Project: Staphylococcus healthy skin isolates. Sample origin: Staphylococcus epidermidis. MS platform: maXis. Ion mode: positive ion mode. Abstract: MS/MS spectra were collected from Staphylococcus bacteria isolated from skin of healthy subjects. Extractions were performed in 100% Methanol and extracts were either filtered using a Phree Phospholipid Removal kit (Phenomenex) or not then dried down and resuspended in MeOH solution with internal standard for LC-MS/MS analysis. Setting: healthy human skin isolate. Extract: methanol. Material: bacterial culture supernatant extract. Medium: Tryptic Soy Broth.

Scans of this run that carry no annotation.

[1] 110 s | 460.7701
113.097: 15; 130.044: 15; 147.078: 21;
173.125: 17; 187.107: 37; 188.108: 14;
197.127: 22; 199.183: 28; 201.095: 22;
201.122: 19; 212.107: 22; 216.149: 15;
217.084: 27; 217.120: 100; 225.128: 21;
227.178: 35; 229.117: 33; 230.114: 79;
231.104: 39; 234.108: 22; 235.094: 37;
244.125: 60; 245.108: 58; 261.121: 17;
266.137: 16; 328.190: 18; 344.169: 25;
345.184: 14; 358.153: 14; 372.113: 16;
443.241: 18; 458.215: 26; 458.268: 20;
458.307: 15; 459.246: 49; 460.764: 31

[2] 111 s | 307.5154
84.045: 60; 86.098: 40; 113.094: 32;
116.075: 58; 120.065: 44; 129.101: 96;
130.048: 46; 130.067: 28; 130.104: 29;
144.041: 27; 166.059: 31; 173.130: 40;
175.087: 36; 175.121: 94; 186.124: 49;
187.114: 50; 197.126: 58; 205.097: 28;
227.109: 75; 228.110: 33; 231.119: 100;
234.138: 32; 241.084: 37; 244.132: 42;
244.164: 34; 249.094: 30; 255.140: 27;
257.077: 29; 261.092: 33; 266.143: 32;
270.193: 47; 271.171: 27; 272.183: 32;
274.181: 38; 283.142: 33; 283.173: 39

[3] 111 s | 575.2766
182.044: 6; 183.150: 13; 187.107: 7;
197.130: 5; 199.108: 23; 200.103: 6;
202.091: 7; 215.110: 6; 215.141: 13;
216.101: 7; 217.077: 13; 217.132: 9;
227.103: 49; 228.108: 11; 229.114: 11;
230.109: 6; 234.111: 10; 244.100: 16;
244.129: 44; 245.122: 16; 256.102: 5;
261.125: 9; 279.129: 8; 331.154: 6;
340.183: 14; 341.174: 8; 348.172: 7;
356.111: 7; 358.188: 6; 373.136: 10;
428.212: 19; 486.214: 7; 492.222: 6;
572.304: 9; 573.291: 55; 575.280: 100

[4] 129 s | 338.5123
84.081: 5; 86.098: 11; 104.054: 8;
110.072: 55; 116.073: 5; 120.080: 6;
129.081: 6; 129.103: 30; 130.089: 8;
136.076: 5; 147.115: 17; 155.090: 5;
173.130: 8; 180.075: 6; 195.105: 5;
197.128: 5; 201.125: 5; 207.107: 5;
217.133: 23; 226.123: 8; 229.115: 6;
240.131: 8; 240.169: 6; 244.164: 100;
245.123: 9; 245.169: 16; 248.149: 6;
249.156: 6; 266.161: 20; 274.150: 5;
277.166: 5; 296.160: 9; 312.153: 6;
313.189: 8; 332.169: 7; 336.686: 7

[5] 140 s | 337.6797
130.050: 4; 143.118: 58; 144.121: 9;
147.076: 8; 171.113: 53; 172.117: 7;
227.102: 9; 233.128: 16; 244.129: 100;
245.132: 16; 261.126: 9

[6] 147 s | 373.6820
120.067: 8; 129.099: 7; 132.104: 11;
139.087: 7; 143.120: 12; 147.115: 7;
148.043: 5; 167.082: 55; 168.086: 5;
171.095: 4; 172.124: 5; 176.040: 5;
178.050: 19; 180.101: 5; 195.077: 34;
196.082: 6; 201.087: 5; 215.139: 5;
217.134: 21; 226.126: 5; 226.153: 10;
231.077: 10; 233.127: 7; 241.082: 9;
244.132: 10; 244.167: 100; 245.130: 12;
245.170: 17; 246.139: 4; 259.074: 73;
260.079: 7; 261.079: 6; 261.128: 12;
315.170: 6; 356.136: 5; 372.175: 5

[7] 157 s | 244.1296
129.111: 9; 130.051: 64; 147.079: 100;
189.134: 43; 198.116: 31; 217.138: 26

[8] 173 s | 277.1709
82.075: 8; 86.095: 61; 87.098: 10;
116.068: 7; 130.050: 6; 132.102: 46;
142.094: 7; 155.123: 9; 165.060: 6;
166.087: 26; 166.126: 8; 167.117: 12;
168.107: 7; 169.102: 10; 183.114: 19;
183.150: 6; 184.096: 9; 194.097: 7;
194.120: 18; 195.115: 17; 196.058: 7;
200.139: 100; 214.114: 6; 216.079: 8;
228.130: 27; 229.157: 31; 236.084: 7;
237.127: 8; 248.150: 6; 263.138: 16;
266.154: 7; 267.146: 7

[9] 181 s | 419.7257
110.066: 6; 116.072: 13; 117.072: 5;
120.081: 7; 148.107: 4; 155.084: 5;
169.095: 7; 178.138: 5; 183.150: 9;
212.112: 7; 213.089: 11; 217.130: 9;
223.155: 5; 229.138: 4; 230.112: 100;
231.098: 46; 232.098: 9; 244.130: 14;
245.128: 16; 246.131: 5; 252.132: 8;
257.088: 5; 285.091: 4; 295.176: 4;
302.148: 4; 305.171: 4; 323.180: 5;
324.163: 7; 325.199: 4; 337.222: 16;
342.170: 5; 342.204: 6; 351.239: 4;
365.218: 25; 377.208: 5; 399.209: 10

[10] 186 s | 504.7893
197.126: 7; 198.126: 6; 213.089: 7;
215.140: 4; 226.117: 9; 229.154: 25;
230.113: 100; 231.116: 12; 325.186: 7;
339.203: 8; 468.247: 9; 503.289: 5

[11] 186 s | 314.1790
86.082: 6; 86.098: 18; 102.054: 5;
116.073: 10; 120.051: 5; 120.081: 12;
132.098: 6; 136.074: 8; 143.120: 5;
155.080: 6; 159.094: 5; 166.091: 8;
171.149: 5; 173.094: 5; 176.074: 6;
186.074: 6; 195.112: 5; 212.140: 9;
215.138: 6; 217.132: 89; 218.138: 35;
229.154: 40; 230.160: 5; 238.120: 5;
245.128: 100; 246.130: 17; 249.141: 5;
254.147: 6; 263.143: 15; 284.135: 7;
285.154: 6; 286.177: 6; 292.186: 5;
302.148: 15; 303.144: 12; 304.176: 8

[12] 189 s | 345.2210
86.097: 4; 110.072: 21; 116.071: 29;
178.134: 16; 183.151: 5; 223.155: 36;
224.156: 5; 229.155: 100; 230.159: 12;
244.129: 6; 251.150: 73; 252.154: 10

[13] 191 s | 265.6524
86.100: 51; 115.076: 33; 127.081: 60;
129.109: 22; 132.101: 36; 138.077: 12;
152.088: 21; 155.082: 100; 156.086: 14;
158.064: 19; 163.055: 17; 177.961: 11;
183.151: 35; 200.111: 18; 217.112: 12;
217.133: 15; 222.132: 13; 229.152: 38;
230.136: 12; 245.094: 13; 245.121: 13;
245.140: 17; 247.237: 22; 256.141: 43;
257.136: 5; 264.076: 15; 264.150: 15

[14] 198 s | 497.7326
116.071: 100; 117.075: 6; 120.080: 6;
130.051: 5; 136.077: 8; 183.149: 8;
187.107: 5; 199.147: 13; 217.124: 13;
225.115: 6; 229.095: 6; 230.076: 16;
230.120: 7; 233.065: 6; 233.127: 19;
243.102: 5; 244.164: 6; 245.120: 9;
247.109: 9; 248.091: 6; 261.128: 10;
261.153: 6; 266.186: 5; 268.115: 7;
279.131: 11; 300.153: 5; 323.101: 5;
328.123: 10; 358.145: 6; 359.124: 10;
376.139: 8; 376.189: 9; 377.165: 7;
391.149: 5; 455.265: 7; 458.269: 5

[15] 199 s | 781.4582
155.081: 18; 183.151: 31; 199.149: 23;
213.122: 22; 215.137: 43; 217.079: 19;
217.124: 16; 226.117: 15; 229.157: 100;
230.115: 40; 236.151: 17; 244.130: 55;
244.162: 16; 245.111: 48; 263.130: 20;
269.161: 25; 285.136: 18; 298.145: 16;
300.152: 19; 324.212: 17; 325.177: 18;
326.205: 16; 342.168: 17; 360.189: 34;
361.190: 17; 399.187: 14; 429.224: 15;
430.219: 16; 440.249: 29; 441.250: 20;
463.298: 18; 530.293: 40; 531.291: 20;
540.368: 29; 554.323: 22; 591.777: 14

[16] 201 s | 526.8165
86.097: 5; 116.068: 6; 155.082: 7;
169.109: 8; 182.025: 5; 183.153: 9;
185.128: 57; 185.167: 23; 186.125: 8;
187.107: 5; 197.113: 5; 199.144: 7;
213.133: 6; 213.162: 27; 229.155: 100;
230.144: 5; 230.157: 5; 231.113: 6;
235.098: 6; 239.179: 6; 244.131: 6;
245.188: 27; 263.068: 9; 284.108: 6;
284.198: 82; 285.204: 9; 302.148: 15;
326.208: 8; 344.258: 14; 369.283: 5;
397.280: 44; 398.278: 10; 425.213: 5;
510.358: 10; 511.360: 5; 526.809: 9

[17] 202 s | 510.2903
120.082: 4; 171.148: 18; 199.143: 17;
217.133: 11; 227.103: 6; 229.153: 6;
245.114: 100; 246.120: 5; 342.182: 11;
344.184: 5; 427.275: 5; 455.258: 13;
472.291: 5

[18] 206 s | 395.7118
86.099: 41; 105.076: 16; 116.073: 60;
121.068: 20; 127.123: 15; 164.121: 16;
167.152: 15; 195.114: 14; 198.095: 14;
211.147: 21; 220.113: 25; 229.158: 100;
230.143: 14; 233.130: 20; 235.154: 14;
237.073: 13; 237.096: 17; 237.131: 60;
238.140: 37; 244.130: 20; 245.100: 15;
246.086: 13; 253.136: 17; 261.125: 18;
263.108: 15; 265.157: 15; 279.136: 17;
280.147: 17; 281.099: 13; 319.052: 13;
323.211: 17; 348.162: 36; 350.200: 26;
351.203: 15; 376.203: 41; 383.225: 24

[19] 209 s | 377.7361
86.099: 10; 116.073: 14; 132.047: 7;
166.126: 7; 183.151: 14; 195.153: 11;
197.104: 11; 197.125: 14; 209.117: 7;
218.136: 9; 219.140: 7; 223.142: 14;
225.161: 22; 229.104: 7; 229.155: 100;
230.161: 22; 231.153: 9; 234.106: 12;
237.175: 7; 245.090: 8; 254.202: 13;
257.093: 8; 263.143: 31; 264.178: 7;
265.171: 11; 265.210: 8; 276.079: 8;
282.195: 36; 290.141: 13; 296.196: 9;
318.138: 9; 319.662: 8; 360.189: 12;
360.226: 8; 362.216: 11; 363.182: 8

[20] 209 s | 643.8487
116.071: 5; 180.080: 5; 183.150: 11;
195.111: 5; 199.107: 13; 199.147: 4;
208.072: 7; 211.143: 12; 213.126: 5;
215.139: 6; 216.125: 8; 217.134: 9;
227.105: 20; 228.105: 5; 229.117: 7;
229.156: 16; 230.118: 7; 245.117: 13;
279.170: 8; 319.212: 9; 321.159: 7;
326.182: 5; 326.209: 12; 342.181: 12;
343.182: 11; 344.127: 8; 344.182: 100;
345.183: 14; 427.272: 6; 455.265: 11;
456.270: 5; 457.265: 4; 583.323: 21;
584.330: 6; 618.333: 4

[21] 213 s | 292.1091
94.061: 12; 144.053: 22; 146.065: 17;
148.060: 29; 150.094: 13; 161.075: 18;
173.072: 24; 174.046: 20; 217.133: 31;
228.854: 4; 229.086: 9; 233.032: 20;
233.078: 18; 235.113: 14; 247.090: 42;
250.088: 11; 264.092: 26; 264.123: 16;
273.124: 14; 274.105: 51; 275.103: 44;
292.111: 100

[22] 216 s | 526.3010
116.074: 21; 148.062: 9; 169.077: 16;
171.093: 41; 181.084: 13; 213.085: 7;
213.117: 8; 215.138: 45; 216.143: 14;
217.088: 8; 223.155: 10; 225.134: 7;
227.154: 22; 229.154: 43; 230.149: 8;
235.151: 9; 244.123: 11; 252.116: 7;
263.140: 17; 266.101: 9; 267.135: 11;
270.106: 9; 282.162: 9; 283.168: 7;
284.120: 9; 284.165: 7; 312.172: 16;
314.167: 11; 358.211: 8; 366.213: 7;
395.227: 20; 410.232: 14; 411.205: 8;
487.267: 9; 524.294: 37; 526.303: 100

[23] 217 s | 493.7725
115.085: 5; 116.069: 100; 117.075: 7;
120.081: 8; 131.121: 5; 148.062: 4;
183.149: 9; 199.147: 9; 217.134: 9;
229.156: 49; 230.162: 8; 231.111: 5;
233.144: 6; 235.145: 34; 242.150: 5;
243.132: 4; 245.130: 12; 252.122: 5;
252.133: 7; 261.117: 5; 263.137: 20;
264.142: 11; 265.145: 5; 284.094: 5;
295.155: 5; 301.188: 5; 337.225: 15;
338.229: 6; 360.190: 5; 365.222: 7;
383.228: 10; 400.209: 6; 409.234: 4;
440.245: 5; 481.277: 6; 491.288: 15

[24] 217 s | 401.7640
110.072: 14; 116.042: 22; 116.067: 55;
133.083: 17; 154.081: 15; 166.061: 30;
166.098: 22; 178.143: 18; 183.150: 19;
203.063: 14; 211.152: 25; 215.135: 18;
218.122: 13; 221.108: 13; 223.126: 17;
229.153: 100; 230.096: 14; 230.153: 29;
249.098: 37; 251.150: 82; 253.100: 16;
255.135: 16; 259.130: 14; 261.137: 19;
264.107: 16; 282.102: 16; 311.158: 24;
325.158: 14; 330.108: 13; 334.165: 16;
344.162: 13; 362.176: 40; 363.177: 14;
364.230: 33; 384.181: 14; 399.199: 18

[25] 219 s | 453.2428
116.071: 44; 118.089: 12; 120.084: 31;
148.055: 13; 166.087: 79; 167.088: 22;
171.110: 29; 183.148: 15; 185.167: 12;
211.139: 13; 217.139: 23; 223.120: 11;
223.156: 12; 225.066: 54; 226.077: 12;
227.103: 17; 229.152: 100; 230.158: 14;
231.177: 20; 239.174: 12; 249.118: 13;
251.139: 21; 263.142: 14; 268.172: 15;
279.091: 15; 308.189: 13; 323.743: 11;
324.185: 13; 338.164: 12; 350.209: 13;
361.196: 16; 374.709: 11; 410.046: 13;
424.184: 11; 451.207: 11; 451.285: 20

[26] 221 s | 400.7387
86.093: 6; 87.091: 5; 110.071: 8;
113.078: 6; 116.069: 100; 117.074: 9;
117.986: 4; 120.027: 4; 120.082: 7;
129.096: 5; 156.077: 6; 175.104: 9;
177.113: 7; 178.091: 6; 182.053: 5;
183.114: 5; 216.143: 5; 217.138: 6;
224.086: 5; 227.094: 4; 229.149: 13;
234.127: 4; 238.100: 5; 244.108: 5;
251.150: 6; 256.175: 5; 282.156: 4;
287.189: 5; 291.260: 4; 296.133: 5;
302.149: 9; 334.168: 4; 362.181: 20;
366.174: 5; 371.165: 5; 399.169: 5

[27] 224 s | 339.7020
116.071: 100; 117.076: 5; 185.108: 10;
195.090: 9; 212.119: 32; 213.124: 10;
325.205: 10; 326.208: 5

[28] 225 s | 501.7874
86.095: 7; 116.070: 5; 136.075: 15;
155.084: 9; 183.149: 6; 185.162: 37;
186.172: 9; 211.137: 5; 213.124: 7;
213.162: 35; 214.156: 7; 217.132: 6;
223.160: 5; 229.155: 100; 230.112: 7;
230.157: 11; 233.125: 7; 245.111: 12;
246.131: 8; 252.136: 5; 263.136: 7;
270.148: 6; 279.169: 9; 286.184: 19;
308.184: 4; 314.174: 5; 337.235: 5;
340.258: 6; 376.224: 15; 377.219: 5;
383.229: 32; 384.231: 9; 399.210: 10;
408.185: 8; 461.266: 6; 473.278: 7

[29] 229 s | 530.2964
101.073: 9; 116.070: 35; 138.091: 9;
155.086: 13; 163.089: 9; 167.008: 10;
183.136: 9; 200.145: 10; 216.149: 9;
217.127: 14; 220.110: 10; 229.119: 11;
229.154: 100; 230.154: 22; 242.139: 9;
243.145: 11; 244.121: 12; 245.115: 10;
250.124: 11; 254.158: 9; 256.150: 12;
262.101: 9; 263.140: 11; 284.137: 12;
286.178: 9; 302.148: 16; 306.162: 9;
351.163: 9; 360.171: 9; 376.220: 9;
397.293: 9; 398.208: 9; 402.260: 9;
409.212: 9; 414.191: 9; 440.234: 10

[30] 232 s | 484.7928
116.054: 29; 120.079: 20; 132.105: 31;
166.091: 21; 170.106: 18; 172.033: 20;
188.064: 21; 196.165: 20; 199.105: 30;
212.141: 22; 213.086: 21; 215.141: 33;
224.104: 19; 227.099: 20; 229.156: 100;
244.132: 59; 245.129: 25; 247.134: 28;
248.164: 20; 250.171: 18; 267.151: 31;
273.167: 18; 279.164: 26; 280.158: 18;
286.166: 18; 294.111: 20; 312.163: 19;
322.171: 19; 340.237: 26; 342.177: 18;
355.190: 20; 395.230: 24; 414.165: 20;
438.168: 27; 448.169: 18; 468.324: 19

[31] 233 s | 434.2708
86.096: 46; 102.052: 21; 118.090: 17;
120.077: 49; 132.068: 19; 132.102: 100;
134.101: 17; 169.135: 25; 171.147: 21;
177.099: 19; 197.131: 44; 199.122: 18;
200.146: 31; 217.137: 40; 229.101: 20;
230.103: 21; 253.165: 23; 267.082: 16;
269.107: 20; 270.139: 17; 278.131: 19;
279.171: 28; 280.172: 30; 290.140: 17;
294.128: 18; 295.693: 19; 296.194: 46;
297.199: 38; 312.190: 22; 360.193: 16;
366.187: 19; 393.245: 30; 395.134: 18;
395.263: 58; 398.337: 17; 425.748: 28

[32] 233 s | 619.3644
116.073: 9; 118.087: 10; 167.120: 8;
183.110: 13; 185.166: 33; 195.112: 15;
197.125: 10; 199.110: 9; 213.159: 67;
214.165: 15; 215.136: 8; 217.137: 9;
227.101: 30; 229.112: 15; 229.155: 25;
230.116: 18; 244.132: 20; 245.122: 29;
246.126: 10; 255.113: 9; 312.226: 98;
313.229: 15; 326.207: 11; 342.173: 19;
343.192: 8; 344.181: 100; 345.183: 15;
346.191: 12; 380.161: 9; 455.273: 15;
456.243: 8; 472.251: 14; 473.280: 10;
555.329: 9; 583.323: 11; 584.309: 9

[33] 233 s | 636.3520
95.063: 19; 166.087: 67; 167.085: 22;
171.148: 33; 199.110: 24; 199.145: 55;
201.127: 22; 213.120: 23; 213.173: 19;
217.129: 32; 227.106: 45; 229.155: 60;
230.114: 33; 244.131: 30; 255.113: 26;
261.153: 25; 265.152: 78; 292.109: 21;
326.172: 44; 326.203: 32; 342.175: 53;
344.180: 23; 428.202: 23; 455.243: 30;
455.271: 29; 472.298: 21; 491.242: 100;
492.257: 34; 505.273: 19; 540.322: 22;
555.823: 19; 583.315: 55; 584.331: 24;
588.303: 23; 619.291: 22; 620.315: 24

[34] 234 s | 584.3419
116.067: 11; 163.048: 8; 171.157: 7;
195.117: 10; 197.166: 9; 198.068: 7;
215.138: 8; 217.135: 7; 219.154: 8;
223.137: 9; 229.156: 35; 230.118: 17;
231.125: 8; 244.128: 15; 245.130: 16;
247.123: 7; 263.146: 21; 264.153: 9;
269.198: 9; 326.211: 16; 344.185: 16;
351.126: 8; 360.194: 100; 361.196: 22;
371.176: 9; 393.199: 8; 397.145: 8;
427.240: 9; 450.261: 7; 461.153: 7;
467.235: 7; 481.274: 8; 501.887: 9;
527.213: 9; 532.145: 7; 579.315: 8

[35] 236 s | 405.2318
131.065: 9; 134.066: 8; 147.074: 8;
158.062: 23; 166.083: 8; 167.048: 13;
169.090: 10; 169.134: 8; 195.146: 17;
196.142: 8; 197.130: 20; 207.152: 7;
223.113: 9; 223.168: 11; 225.127: 8;
227.095: 20; 228.109: 8; 229.134: 34;
239.179: 20; 243.154: 21; 244.096: 13;
244.131: 100; 245.125: 18; 245.167: 7;
246.131: 10; 255.115: 7; 257.121: 11;
324.209: 18; 338.212: 8; 342.196: 12;
352.188: 12; 353.201: 17; 371.209: 10;
376.228: 15; 391.271: 12; 392.268: 9

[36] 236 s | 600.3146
117.072: 20; 147.074: 26; 183.153: 36;
191.070: 21; 197.129: 56; 200.142: 21;
205.077: 21; 213.126: 32; 229.153: 100;
230.164: 23; 245.114: 35; 247.119: 66;
251.138: 25; 252.156: 22; 263.134: 30;
264.009: 21; 264.137: 32; 271.161: 22;
273.123: 25; 275.110: 74; 285.195: 22;
313.124: 24; 326.128: 27; 326.208: 31;
344.184: 22; 360.196: 45; 372.169: 82;
373.168: 26; 376.240: 27; 383.230: 27;
466.205: 23; 485.223: 33; 486.261: 43;
553.339: 21; 571.314: 21; 600.312: 35

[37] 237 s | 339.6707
95.021: 12; 116.070: 81; 116.097: 13;
167.049: 18; 193.133: 13; 194.102: 13;
201.903: 13; 212.060: 17; 213.090: 8;
214.749: 4; 215.080: 11; 229.107: 9;
231.123: 37; 240.052: 39; 248.127: 11;
254.076: 10; 255.102: 15; 257.071: 17;
257.157: 10; 258.062: 51; 265.076: 11;
276.144: 13; 283.092: 8; 298.151: 10;
303.138: 9; 310.161: 8; 323.230: 11;
324.033: 10; 325.139: 100; 326.157: 35;
326.688: 7; 327.161: 5; 338.059: 5;
338.135: 11

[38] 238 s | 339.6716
91.026: 8; 116.070: 100; 147.112: 5;
176.122: 7; 180.100: 7; 183.149: 18;
211.143: 6; 212.057: 14; 216.095: 10;
217.127: 6; 222.078: 8; 228.063: 7;
229.154: 6; 230.092: 4; 236.175: 6;
239.991: 6; 240.046: 5; 241.121: 7;
242.087: 5; 251.151: 7; 257.073: 6;
257.090: 6; 258.062: 21; 259.068: 10;
259.117: 8; 277.086: 5; 292.133: 7;
307.125: 5; 317.062: 5; 321.109: 7;
323.100: 6; 325.142: 91; 326.105: 12;
326.139: 15; 327.150: 5; 338.115: 7

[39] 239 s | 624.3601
215.145: 5; 227.104: 5; 229.156: 100;
230.162: 9; 244.131: 11; 245.123: 4;
255.131: 5; 283.128: 8; 326.203: 6;
344.173: 8; 396.214: 9; 397.218: 4;
455.987: 4; 605.316: 4; 622.029: 43;
622.297: 5; 624.360: 4

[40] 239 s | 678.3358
116.071: 6; 167.077: 3; 183.150: 38;
184.147: 3; 211.143: 32; 212.056: 4;
215.140: 4; 227.098: 3; 229.155: 18;
230.116: 3; 231.117: 2; 240.051: 21;
241.055: 3; 244.126: 5; 245.115: 9;
258.010: 3; 258.063: 41; 259.071: 4;
307.136: 4; 308.134: 3; 325.142: 54;
326.141: 13; 326.207: 38; 327.208: 8;
344.191: 3; 353.133: 26; 354.141: 7;
383.233: 2; 450.194: 7; 451.212: 3;
563.269: 31; 564.277: 8; 565.280: 3;
583.326: 2; 676.308: 4; 678.336: 100
